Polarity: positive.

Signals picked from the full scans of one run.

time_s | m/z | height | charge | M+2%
985 | 542.549 | 3.4e1 | - | -
985 | 632.606 | 7.7e1 | - | -
985 | 534.495 | 6.0e1 | - | -
985 | 575.499 | 4.9e1 | - | -
985 | 837.580 | 3.6e1 | - | -
985 | 143.067 | 3.6e1 | - | -
985 | 509.492 | 2.8e1 | - | -
985 | 484.474 | 2.6e1 | - | -
985 | 559.487 | 2.3e1 | - | -
985 | 832.634 | 2.0e1 | - | -
985 | 421.335 | 1.9e1 | - | -
985 | 457.320 | 1.9e1 | - | -
985 | 619.415 | 1.7e1 | - | -
986 | 524.507 | 7.2e1 | - | -
986 | 656.603 | 4.7e1 | - | -
986 | 688.670 | 4.6e1 | - | -
986 | 657.596 | 3.9e1 | - | -
986 | 547.492 | 3.4e1 | - | -
986 | 715.669 | 2.3e1 | - | -
986 | 655.569 | 2.3e1 | - | -
986 | 464.416 | 2.1e1 | - | -
986 | 574.520 | 6.8e1 | - | -
986 | 638.643 | 6.5e1 | - | -
986 | 566.889 | 3.1e1 | - | -
986 | 655.585 | 2.7e1 | - | -
986 | 644.287 | 1.8e1 | - | -
986 | 450.399 | 1.4e1 | - | -
987 | 635.617 | 5.6e1 | - | -
987 | 441.332 | 3.7e1 | - | -
987 | 691.670 | 3.3e1 | - | -
987 | 528.544 | 2.9e1 | - | -
987 | 129.981 | 2.0e1 | - | -
987 | 705.688 | 1.9e1 | - | -
987 | 536.499 | 7.3e1 | - | -
987 | 676.655 | 6.6e1 | - | -
987 | 642.578 | 5.3e1 | - | -
987 | 549.509 | 3.4e1 | - | -
987 | 486.497 | 1.9e1 | - | -
987 | 519.456 | 1.8e1 | - | -
987 | 531.359 | 1.7e1 | - | -
